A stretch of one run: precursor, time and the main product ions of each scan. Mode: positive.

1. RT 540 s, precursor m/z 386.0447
55.938, int 4
91.054, int 5
118.042, int 5
131.965, int 2
147.962, int 2
163.992, int 7
173.978, int 3
174.983, int 3
176.964, int 8
191.988, int 100
192.995, int 5
209.998, int 55
219.983, int 4
237.992, int 18

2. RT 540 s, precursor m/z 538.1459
159.012, int 98
160.017, int 36
177.022, int 29
178.028, int 11
187.009, int 17
188.007, int 3
205.018, int 45
206.024, int 16
283.045, int 4
307.064, int 5
308.065, int 10
325.060, int 6
325.083, int 22
326.077, int 7
326.092, int 9
328.957, int 11
336.058, int 19
353.068, int 28
354.076, int 54
371.078, int 49
372.085, int 100
497.150, int 3

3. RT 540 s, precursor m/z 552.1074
72.936, int 2
118.040, int 3
147.959, int 5
161.981, int 2
163.990, int 6
175.992, int 6
176.964, int 6
178.982, int 6
191.987, int 100
192.996, int 4
206.979, int 2
209.998, int 95
219.985, int 6
222.005, int 5
237.993, int 85
312.047, int 3
340.029, int 3
340.043, int 4
342.057, int 5
358.043, int 16
358.060, int 8
386.041, int 23

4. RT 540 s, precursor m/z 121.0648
50.018, int 21
51.026, int 41
52.034, int 2
53.043, int 3
56.970, int 12
62.021, int 3
63.024, int 2
65.042, int 12
75.024, int 2
77.040, int 100
78.048, int 5
79.055, int 7
91.056, int 16
102.048, int 11
103.056, int 46
104.064, int 4

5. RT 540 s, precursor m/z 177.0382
51.028, int 5
55.937, int 13
56.968, int 46
71.953, int 8
72.013, int 5
72.938, int 23
77.042, int 28
80.010, int 13
82.985, int 8
89.048, int 8
91.058, int 6
103.053, int 42
104.061, int 17
105.072, int 17
159.012, int 100

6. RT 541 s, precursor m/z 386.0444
55.937, int 5
91.056, int 5
118.042, int 5
131.964, int 3
163.994, int 7
173.976, int 4
174.983, int 2
176.964, int 6
190.135, int 2
191.987, int 100
192.992, int 5
208.954, int 3
209.998, int 50
219.983, int 5
237.994, int 15

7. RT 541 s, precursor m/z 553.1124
147.953, int 5
161.981, int 4
163.990, int 7
174.982, int 11
176.966, int 6
190.979, int 5
191.984, int 64
192.990, int 100
209.996, int 65
211.001, int 31
219.977, int 8
220.986, int 8
237.992, int 57
238.997, int 36
313.048, int 6
340.047, int 3
341.044, int 48
358.056, int 6
359.041, int 11
369.031, int 9
387.036, int 8
387.055, int 33

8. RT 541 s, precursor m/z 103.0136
50.020, int 82
51.027, int 100
55.957, int 14
56.967, int 34
58.063, int 9
58.068, int 3
77.039, int 85
78.042, int 15
78.050, int 13

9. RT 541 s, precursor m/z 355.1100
73.045, int 6
135.083, int 3
143.031, int 19
159.008, int 9
161.041, int 4
189.053, int 100
203.101, int 2
211.142, int 10
250.967, int 34
263.098, int 29
267.003, int 23
267.961, int 9
309.093, int 10
319.156, int 8
319.171, int 5

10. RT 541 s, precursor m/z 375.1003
103.053, int 4
131.048, int 3
145.021, int 29
159.011, int 3
163.004, int 17
163.032, int 100
181.018, int 6
181.044, int 79
191.028, int 16
209.007, int 8
209.020, int 3
209.037, int 16
227.043, int 8
265.078, int 9
265.095, int 4
277.162, int 2
283.091, int 32
293.076, int 3
301.104, int 38
311.071, int 5
329.091, int 27

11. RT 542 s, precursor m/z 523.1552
143.033, int 2
145.024, int 8
163.034, int 80
181.043, int 84
191.026, int 2
191.033, int 5
199.053, int 4
209.035, int 22
264.095, int 3
265.079, int 40
283.090, int 38
301.101, int 76
311.088, int 11
329.095, int 100
357.095, int 14
357.107, int 3
523.158, int 4

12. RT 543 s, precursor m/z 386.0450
55.937, int 5
91.056, int 4
118.041, int 4
131.964, int 3
163.992, int 6
173.978, int 2
174.980, int 3
176.961, int 7
191.986, int 100
192.995, int 3
209.999, int 53
219.982, int 5
237.993, int 14

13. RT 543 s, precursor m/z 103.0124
50.019, int 77
51.028, int 100
52.036, int 9
55.961, int 7
56.967, int 45
58.071, int 31
60.052, int 2
62.025, int 10
63.025, int 7
74.013, int 24
77.037, int 95

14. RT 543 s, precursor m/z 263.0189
55.934, int 2
56.945, int 8
56.970, int 6
72.936, int 7
72.941, int 22
73.940, int 14
91.052, int 13
91.062, int 8
92.058, int 21
103.054, int 14
113.966, int 15
159.013, int 47
174.984, int 37
175.985, int 90
178.971, int 4
192.986, int 4
192.997, int 12
193.994, int 100

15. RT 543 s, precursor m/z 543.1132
163.008, int 7
163.026, int 13
181.042, int 9
182.990, int 24
183.036, int 18
185.093, int 7
201.003, int 100
211.030, int 8
219.011, int 68
247.007, int 21
303.091, int 28
321.053, int 10
329.095, int 25
331.077, int 40
349.058, int 33
357.083, int 10
367.046, int 10
367.073, int 8
377.067, int 8
377.104, int 5
395.041, int 15
395.074, int 35

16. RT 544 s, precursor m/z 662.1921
170.107, int 9
178.979, int 8
191.987, int 34
209.998, int 29
212.024, int 15
230.035, int 16
237.995, int 25
275.011, int 46
288.989, int 73
289.995, int 48
302.080, int 14
318.064, int 19
328.049, int 9
330.072, int 9
331.057, int 11
332.085, int 73
346.063, int 100
364.076, int 12
386.045, int 25
415.974, int 14
498.132, int 14
498.152, int 23

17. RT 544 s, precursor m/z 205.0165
55.026, int 4
56.967, int 34
71.955, int 5
77.042, int 6
79.057, int 5
81.037, int 4
87.047, int 10
91.054, int 7
95.087, int 4
109.103, int 4
149.020, int 7
159.011, int 100
177.016, int 3
187.008, int 3

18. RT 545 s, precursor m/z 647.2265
159.014, int 9
177.022, int 4
205.018, int 5
315.102, int 71
333.115, int 3
353.063, int 3
371.085, int 5
435.162, int 5
435.190, int 2
463.151, int 17
463.178, int 4
464.152, int 2
481.159, int 100

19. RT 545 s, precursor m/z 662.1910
191.987, int 32
209.998, int 34
212.023, int 7
219.980, int 7
230.035, int 5
237.992, int 24
256.043, int 8
256.063, int 6
275.011, int 27
288.991, int 68
290.000, int 35
290.031, int 5
332.037, int 5
332.082, int 53
340.039, int 15
346.063, int 100
358.035, int 4
364.078, int 4
386.048, int 4
450.129, int 6
452.129, int 14
498.144, int 12

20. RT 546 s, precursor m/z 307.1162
55.937, int 56
70.067, int 50
73.067, int 11
81.037, int 8
91.057, int 42
92.063, int 13
136.075, int 54
136.966, int 13
144.100, int 100
151.992, int 5
159.008, int 6
160.970, int 11
162.985, int 14
165.974, int 3
167.070, int 9
178.977, int 35
180.995, int 9
191.984, int 3
191.994, int 11
206.986, int 6
219.976, int 67
220.016, int 3

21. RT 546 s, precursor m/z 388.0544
73.048, int 66
86.101, int 17
101.055, int 14
147.062, int 19
174.994, int 16
191.989, int 26
192.997, int 45
193.997, int 41
194.008, int 19
209.991, int 22
239.994, int 19
243.158, int 29
248.990, int 36
250.957, int 15
250.974, int 39
265.011, int 15
266.988, int 45
267.000, int 100
268.979, int 20
281.048, int 10
355.057, int 61
355.072, int 63

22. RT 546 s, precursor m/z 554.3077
86.097, int 8
107.044, int 2
108.054, int 7
136.073, int 28
137.080, int 2
171.112, int 6
191.984, int 10
192.993, int 26
204.132, int 8
209.998, int 3
227.140, int 7
249.157, int 25
250.159, int 13
277.155, int 100
278.146, int 14
278.161, int 32
342.039, int 4
344.063, int 8
388.067, int 2

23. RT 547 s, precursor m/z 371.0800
56.965, int 5
73.047, int 18
149.049, int 4
159.011, int 100
177.023, int 25
178.962, int 4
187.005, int 6
205.016, int 27
206.985, int 3
222.933, int 10
223.025, int 3
248.991, int 14
250.965, int 36
265.019, int 7
267.001, int 69
281.052, int 17
307.073, int 5
325.067, int 5
335.062, int 8
353.071, int 9
355.073, int 29
371.078, int 8

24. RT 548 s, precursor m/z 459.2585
70.067, int 29
116.069, int 12
120.083, int 10
185.166, int 10
213.123, int 100
213.162, int 8
219.140, int 3
219.150, int 15
233.109, int 6
331.073, int 36
377.077, int 37

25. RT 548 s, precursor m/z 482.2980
70.064, int 7
70.069, int 5
72.087, int 3
197.116, int 3
213.122, int 100
214.056, int 9
315.064, int 7
315.095, int 11
316.110, int 4
367.238, int 6
446.109, int 9
464.115, int 49

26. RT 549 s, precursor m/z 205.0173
55.059, int 7
56.968, int 18
57.075, int 7
65.043, int 20
67.053, int 7
81.067, int 4
84.964, int 6
87.038, int 6
87.047, int 25
91.057, int 2
93.068, int 9
95.087, int 11
109.105, int 5
121.100, int 5
133.097, int 8
147.054, int 8
149.024, int 55
149.136, int 5
159.011, int 100
159.025, int 20
177.018, int 6

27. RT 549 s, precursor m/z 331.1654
55.057, int 4
70.069, int 5
72.083, int 41
73.086, int 8
98.986, int 11
107.050, int 7
134.056, int 4
135.071, int 28
147.036, int 9
147.046, int 11
159.007, int 4
171.148, int 29
172.152, int 34
172.163, int 6
186.172, int 8
188.101, int 15
199.142, int 5
200.147, int 23
206.117, int 100
232.172, int 7
244.107, int 6
303.164, int 4

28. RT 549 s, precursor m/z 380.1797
102.126, int 1
119.058, int 6
138.053, int 3
152.034, int 11
154.085, int 5
170.038, int 16
170.048, int 6
233.117, int 7
237.120, int 16
265.116, int 22
283.123, int 68
320.204, int 11
344.143, int 3
362.158, int 6
362.185, int 6
380.184, int 100

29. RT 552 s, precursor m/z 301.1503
68.051, int 3
70.067, int 7
116.069, int 1
127.006, int 1
166.074, int 1
167.004, int 6
177.078, int 6
188.067, int 54
199.036, int 11
235.032, int 2
237.063, int 7
301.147, int 100

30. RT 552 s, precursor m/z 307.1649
55.935, int 3
70.068, int 46
84.959, int 5
91.045, int 5
91.056, int 20
116.072, int 3
119.044, int 8
132.078, int 4
136.078, int 65
137.067, int 6
143.072, int 10
143.078, int 7
144.101, int 100
147.046, int 11
175.080, int 7
183.094, int 3
215.117, int 7
219.107, int 7
219.978, int 10
231.104, int 6
290.127, int 4
307.165, int 19

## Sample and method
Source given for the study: vinegar
Mass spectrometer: Agilent 5977B,  TripleTOF5600
Material: commercial vinegar
Study: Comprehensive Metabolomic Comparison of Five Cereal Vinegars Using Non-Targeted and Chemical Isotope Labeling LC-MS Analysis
